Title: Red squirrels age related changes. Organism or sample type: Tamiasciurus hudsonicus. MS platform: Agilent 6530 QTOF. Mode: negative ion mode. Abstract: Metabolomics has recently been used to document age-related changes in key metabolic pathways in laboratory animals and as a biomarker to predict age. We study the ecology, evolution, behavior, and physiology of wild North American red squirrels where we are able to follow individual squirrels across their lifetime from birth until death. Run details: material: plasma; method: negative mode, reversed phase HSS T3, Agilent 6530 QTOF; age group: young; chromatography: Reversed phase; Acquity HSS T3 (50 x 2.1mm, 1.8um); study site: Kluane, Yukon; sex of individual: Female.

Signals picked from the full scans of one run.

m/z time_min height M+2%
852.507 24.95 7.9e2 -
233.027 24.96 9.8e2 -
348.949 24.97 3.2e3 -
164.921 24.97 1.5e3 -
162.839 24.97 1.4e3 -
857.526 24.98 1.7e3 -
160.842 24.98 1.6e3 -
171.946 24.98 1.5e3 -
338.907 24.98 1.4e3 -
155.866 24.98 1.3e3 -
242.945 24.98 1.2e3 -
209.834 24.98 8.7e2 -
366.900 24.98 8.2e2 -
205.840 24.99 2.3e3 -
197.808 24.99 1.2e3 -
334.945 24.99 1.1e3 -
456.219 24.99 1.1e3 -
195.810 24.99 1.0e3 -
353.922 24.99 9.2e2 -
130.877 24.99 8.7e2 -
149.950 24.99 8.2e2 -
327.188 24.99 8.0e2 -
255.233 24.99 2.0e3 -
878.592 24.99 1.9e3 30
209.920 24.99 1.4e3 -
184.901 24.99 1.3e3 -
906.582 24.99 8.6e2 -
838.596 25.00 2.8e3 -
339.200 25.00 2.3e3 -
148.932 25.00 1.8e3 -
428.187 25.00 1.8e3 -
238.931 25.00 9.0e2 -
307.195 25.00 8.4e2 -
303.898 25.00 8.0e2 -
134.893 25.01 3.0e3 -
207.836 25.01 2.1e3 -
153.868 25.01 2.0e3 -
182.899 25.01 1.6e3 -
221.904 25.01 1.5e3 -
533.290 25.01 1.4e3 -
293.177 25.01 9.6e2 -
883.535 25.01 8.2e2 -
478.309 25.01 7.9e2 -
102.944 25.02 2.0e3 -
201.889 25.02 1.6e3 -
194.926 25.02 1.5e3 -
193.943 25.02 1.2e3 -
195.814 25.02 1.0e3 -
344.093 25.02 1.0e3 -
191.860 25.02 8.1e2 -
192.929 25.03 3.3e3 -
207.923 25.03 3.3e3 -
352.917 25.03 2.2e3 -
789.613 25.03 1.2e3 -
354.916 25.03 9.7e2 -
421.227 25.03 8.8e2 -
187.941 25.04 1.3e3 -
814.597 25.04 2.2e3 -
959.529 25.04 8.1e2 -
218.954 25.05 3.6e3 -
170.870 25.05 8.9e2 -
215.869 25.05 8.2e2 -
121.905 25.06 1.7e3 -
164.917 25.06 1.4e3 -
968.563 25.06 1.1e3 -
349.950 25.06 9.1e2 -
165.895 25.08 2.5e3 -
990.564 25.09 3.2e3 -
912.551 25.09 2.4e3 51
857.579 25.10 2.2e3 -
984.538 25.10 1.5e3 29
980.534 25.10 1.3e3 62
940.535 25.10 1.3e3 -
834.534 25.11 1.4e3 -
941.802 25.11 1.1e3 66
951.833 25.12 1.1e3 -
983.993 25.12 8.8e2 -
171.943 25.13 1.7e3 -
159.947 25.14 2.1e3 -
391.288 25.14 1.1e3 -
834.569 25.15 1.2e3 -
770.573 25.15 1.1e3 -
147.927 25.16 1.8e3 -
85.947 25.16 1.4e3 -
581.526 25.16 9.3e2 -
740.523 25.16 9.2e2 -
916.539 25.17 3.2e3 -
810.527 25.17 1.2e3 -
902.527 25.17 1.2e3 -
103.937 25.17 1.2e3 -
960.548 25.19 2.5e3 -
978.523 25.19 1.0e3 -
610.539 25.19 1.8e3 -
489.295 25.19 7.9e2 -
985.525 25.20 8.5e2 -
600.513 25.21 1.1e3 47
487.305 25.22 1.3e3 -
918.545 25.22 9.9e2 -
187.941 25.22 9.8e2 -
232.930 25.22 7.9e2 -
956.540 25.23 2.6e3 49
878.528 25.23 8.6e2 -
428.188 25.24 1.6e3 -
381.374 25.24 1.1e3 -
349.952 25.24 8.9e2 -
191.862 25.24 8.0e2 -
880.597 25.24 1.1e3 -
330.886 25.24 9.5e2 -
199.803 25.24 8.0e2 -
148.929 25.25 1.3e3 -
203.884 25.25 1.1e3 -
456.218 25.25 1.1e3 -
193.941 25.25 1.0e3 -
344.093 25.25 8.8e2 -
184.901 25.26 1.2e3 -
203.887 25.26 1.2e3 -
334.948 25.26 9.3e2 -
283.264 25.27 1.4e3 -
221.902 25.27 1.3e3 -
338.910 25.27 1.2e3 -
354.915 25.27 8.7e2 -
197.808 25.28 1.6e3 -
227.200 25.28 8.8e2 -
215.869 25.28 7.9e2 -
352.918 25.29 2.3e3 -
160.841 25.29 1.4e3 -
159.980 25.29 1.3e3 -
207.924 25.29 3.1e3 -
102.933 25.29 2.5e3 -
348.949 25.29 2.4e3 -
182.899 25.29 1.8e3 -
195.812 25.29 1.2e3 -
278.875 25.29 8.6e2 -
157.932 25.29 8.4e2 -
886.567 25.30 3.4e3 -
857.600 25.30 3.0e3 -
808.562 25.30 1.7e3 55
363.947 25.30 1.5e3 -
209.921 25.30 1.2e3 -
954.558 25.30 1.1e3 -
876.553 25.30 9.0e2 -
115.955 25.31 1.6e3 -
201.888 25.31 1.5e3 -
102.954 25.32 1.9e3 -
184.904 25.33 1.3e3 -
174.876 25.33 9.9e2 -
125.874 25.33 8.5e2 -
233.032 25.33 8.0e2 -
193.857 25.33 7.9e2 -
205.840 25.34 3.0e3 -
255.233 25.34 1.5e3 -
132.870 25.34 1.5e3 -
188.902 25.34 8.9e2 -
104.949 25.34 8.0e2 -
834.529 25.35 1.2e3 -
128.881 25.35 1.0e3 -
533.292 25.35 9.0e2 -
215.959 25.35 8.1e2 -
477.304 25.36 2.7e3 14
337.205 25.36 1.4e3 -
883.538 25.36 1.1e3 -
238.932 25.36 9.3e2 -
583.283 25.36 8.9e2 -
180.973 25.37 1.5e3 -
381.376 25.38 7.9e2 -
833.521 25.39 2.4e3 -
230.874 25.39 8.7e2 -
102.943 25.40 2.9e3 -
148.928 25.40 1.1e3 -
268.847 25.40 8.1e2 -
307.195 25.41 1.3e3 -
138.895 25.42 2.2e3 -
780.570 25.42 9.7e2 -
232.921 25.42 8.2e2 -
195.811 25.43 9.6e2 -
803.629 25.44 3.7e3 19
924.594 25.44 3.1e3 33
848.573 25.44 1.3e3 -
793.597 25.44 1.2e3 -
847.581 25.44 1.1e3 -
363.948 25.44 9.3e2 -
942.553 25.44 9.1e2 -
992.581 25.45 1.4e3 -
193.944 25.45 9.7e2 -
159.977 25.45 9.0e2 -
914.565 25.46 1.0e3 -
929.547 25.46 8.5e2 -
846.578 25.47 1.9e3 -
171.947 25.47 9.0e2 -
880.606 25.48 1.6e3 -
101.024 25.49 2.3e3 -
102.953 25.49 2.2e3 -
120.910 25.49 9.5e2 -
750.543 25.50 2.3e3 -
834.534 25.51 1.1e3 -
306.916 25.51 8.2e2 -
303.200 25.53 9.2e2 -
184.907 25.54 1.0e3 -
221.901 25.54 9.9e2 -
200.860 25.54 1.6e3 -
